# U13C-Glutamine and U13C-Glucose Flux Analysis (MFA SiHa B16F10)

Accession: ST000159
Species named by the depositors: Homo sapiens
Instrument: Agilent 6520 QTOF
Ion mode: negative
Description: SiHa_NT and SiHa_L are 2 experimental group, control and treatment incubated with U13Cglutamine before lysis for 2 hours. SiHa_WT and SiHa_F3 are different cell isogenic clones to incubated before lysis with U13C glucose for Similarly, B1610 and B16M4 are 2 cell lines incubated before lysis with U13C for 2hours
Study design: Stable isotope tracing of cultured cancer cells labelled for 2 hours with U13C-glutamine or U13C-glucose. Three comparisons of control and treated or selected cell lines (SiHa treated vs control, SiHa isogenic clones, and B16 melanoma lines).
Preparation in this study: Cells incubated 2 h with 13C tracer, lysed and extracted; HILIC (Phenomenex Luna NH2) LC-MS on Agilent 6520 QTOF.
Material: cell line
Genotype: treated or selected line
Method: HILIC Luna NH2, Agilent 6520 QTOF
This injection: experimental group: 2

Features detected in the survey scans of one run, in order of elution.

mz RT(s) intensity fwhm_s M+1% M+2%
271.152 651 1.2e3 12 - -
178.982 652 1.2e3 30 - -
265.147 652 1.1e3 27 - -
352.944 653 2.8e3 27 - -
304.939 653 2.0e3 35 - -
386.941 655 2.4e3 29 - -
272.115 655 2.0e3 11 - -
384.951 656 1.1e3 30 - -
468.942 657 2.0e3 19 - -
143.107 659 1.2e3 79 - -
652.876 659 1.2e3 7 - -
546.910 659 1.1e3 19 - -
484.972 659 1.1e3 8 - -
604.929 660 2.2e3 15 - -
272.107 660 1.4e3 19 - -
451.161 660 1.2e3 27 - -
274.126 663 2.6e3 18 - -
732.885 663 1.8e3 11 - -
628.888 664 1.9e3 13 - -
544.925 664 1.8e3 21 - -
314.129 664 1.3e3 20 - -
705.991 665 1.5e3 8 - -
770.863 665 1.2e3 6 - -
706.866 665 1.2e3 8 - -
634.916 665 1.1e3 8 - -
806.981 666 1.8e3 9 - -
548.953 666 1.5e3 21 - -
422.053 666 1.4e3 35 - -
556.936 666 1.3e3 42 - -
235.181 667 2.6e3 99 - -
289.062 667 1.4e3 14 - -
270.940 667 1.2e3 5 - -
407.160 667 1.1e3 11 - -
650.895 668 1.7e3 10 51 -
652.883 668 1.1e3 14 - -
734.875 669 2.0e3 18 48 -
402.982 669 1.6e3 20 - -
382.201 669 1.3e3 10 - -
736.909 669 1.2e3 13 - -
216.018 670 1.9e3 20 - -
320.972 670 1.8e3 36 - -
768.913 670 1.6e3 11 - -
263.102 670 1.6e3 6 - -
353.141 671 1.3e3 27 - -
898.858 671 1.2e3 18 - -
265.147 671 1.2e3 18 - -
711.893 671 1.1e3 13 - -
406.160 672 3.2e3 78 - -
220.065 672 2.0e3 60 - -
650.888 672 1.8e3 5 - -
638.940 672 1.5e3 31 - -
705.981 672 1.4e3 7 - -
551.318 672 1.3e3 7 - -
802.933 672 1.2e3 10 - -
672.940 672 1.2e3 11 - -
234.080 673 1.8e3 41 - -
339.156 673 1.4e3 7 - -
418.913 673 1.1e3 7 - -
146.028 674 3.5e3 67 - -
668.996 674 3.0e3 67 - -
634.031 674 2.5e3 14 - -
402.986 674 1.8e3 24 - -
704.885 674 1.5e3 55 - -
533.311 674 1.4e3 30 - -
720.929 674 1.3e3 9 - -
335.146 674 1.1e3 13 - -
434.252 674 1.1e3 18 - -
277.122 675 2.9e3 55 - -
378.185 675 1.1e3 7 - -
599.233 676 2.6e3 78 54 -
793.898 676 1.5e3 34 - -
528.961 676 1.3e3 17 - -
484.983 676 1.3e3 13 - -
462.272 676 1.2e3 14 - -
490.288 676 1.1e3 18 - -
177.037 677 3.0e3 39 - -
790.910 677 1.4e3 52 - -
1038.894 677 1.3e3 18 - -
320.162 677 1.3e3 19 - -
699.378 677 1.2e3 20 - -
691.974 677 1.2e3 37 - -
604.942 678 3.3e3 79 29 -
236.069 678 2.2e3 13 - -
386.940 678 2.0e3 15 - -
261.126 678 1.4e3 26 - -
870.848 678 1.2e3 21 - -
495.294 678 1.2e3 14 - -
664.886 678 1.1e3 16 - -
175.163 678 1.1e3 63 - -
448.262 679 2.9e3 55 - -
466.177 679 2.0e3 76 - -
211.068 679 2.0e3 17 - -
643.373 679 1.4e3 8 - -
553.039 679 1.4e3 5 - -
566.996 679 1.1e3 35 - -
806.976 680 2.1e3 63 - -
768.917 680 1.9e3 50 - -
177.985 680 1.7e3 50 - -
724.951 680 1.5e3 15 - -
225.081 680 1.3e3 16 - -
601.934 680 1.2e3 21 - -
407.156 680 1.2e3 5 - -
313.144 680 1.1e3 15 - -
844.957 681 3.0e3 64 - -
298.102 681 2.9e3 25 - -
275.107 681 1.8e3 70 - -
528.969 681 1.4e3 15 - -
724.961 681 1.4e3 10 - -
476.294 681 1.3e3 12 - -
652.893 681 1.2e3 22 - -
450.277 681 1.1e3 14 - -
520.318 681 1.1e3 18 - -
537.015 682 3.1e3 45 - -
291.101 682 2.8e3 57 - -
619.017 682 1.9e3 47 - -
461.283 682 1.9e3 21 - -
551.322 682 1.5e3 25 - -
484.987 682 1.3e3 30 - -
462.267 682 1.2e3 6 - -
735.901 682 1.1e3 42 - -
471.033 683 2.0e3 61 - -
739.995 683 2.0e3 58 - -
200.054 683 1.8e3 36 - -
898.871 683 1.6e3 75 - -
790.902 683 1.4e3 9 77 -
407.160 683 1.3e3 16 - -
623.373 683 1.1e3 7 - -
857.950 683 1.1e3 5 - -
118.970 684 2.7e3 82 - -
560.971 684 2.2e3 52 - -
642.963 684 2.0e3 34 - -
712.938 684 1.5e3 19 - -
503.290 684 1.5e3 21 - -
720.942 684 1.4e3 23 - -
466.955 684 1.4e3 66 - -
730.903 684 1.4e3 23 - -
650.893 685 1.7e3 16 - -
654.919 685 1.5e3 63 - -
701.005 685 1.4e3 16 - -
880.928 685 1.4e3 49 - -
775.953 685 1.3e3 13 - -
875.902 685 1.2e3 25 - -
701.379 685 1.1e3 36 - -
774.961 686 3.4e3 62 - -
956.936 686 2.9e3 34 - -
938.965 686 2.1e3 53 - -
610.953 686 1.6e3 9 - -
380.103 686 1.5e3 26 - -
469.283 686 1.4e3 8 - -
852.873 686 1.4e3 33 - -
818.914 686 1.3e3 46 - -
116.072 686 1.3e3 62 - -
860.957 686 1.1e3 5 - -
748.915 686 1.1e3 21 - -
708.906 687 2.1e3 43 - -
716.925 687 2.1e3 84 - -
814.890 687 1.9e3 82 - -
705.982 687 1.8e3 17 - -
533.984 687 1.5e3 102 - -
651.903 687 1.2e3 34 - -
884.932 687 1.2e3 25 - -
622.905 687 1.1e3 13 - -
474.277 687 1.1e3 9 - -
958.915 687 1.1e3 25 - -
529.284 687 1.1e3 24 - -
608.981 688 3.5e3 61 - -
856.964 688 2.6e3 63 43 -
259.111 688 1.9e3 28 - -
821.992 688 1.6e3 42 - -
392.287 688 1.5e3 16 - -
648.907 688 1.5e3 25 - -
491.301 688 1.4e3 9 - -
600.951 688 1.4e3 14 - -
336.962 688 1.3e3 50 - -
752.892 688 1.2e3 20 - -
732.892 689 2.1e3 31 - -
489.293 689 2.0e3 43 - -
630.946 689 2.0e3 51 - -
926.957 689 1.9e3 49 - -
503.295 689 1.5e3 5 - -
209.005 689 1.4e3 60 - -
850.891 689 1.4e3 35 - -
710.898 690 3.5e3 83 - -
778.983 690 2.8e3 60 - -
802.941 690 1.7e3 51 - -
396.182 690 1.2e3 34 - -
683.929 690 1.2e3 9 - -
688.916 690 1.1e3 9 - -
690.981 691 2.5e3 38 - -
475.299 691 2.4e3 41 - -
263.104 691 2.4e3 44 - -
466.181 691 1.4e3 15 - -
982.974 691 1.4e3 36 - -
794.913 691 1.2e3 17 - -
521.317 691 1.2e3 6 - -
808.859 691 1.1e3 9 - -
291.008 692 3.0e3 54 - -
716.031 692 2.4e3 54 - -
492.287 692 1.7e3 11 - -
217.099 692 1.5e3 10 - -
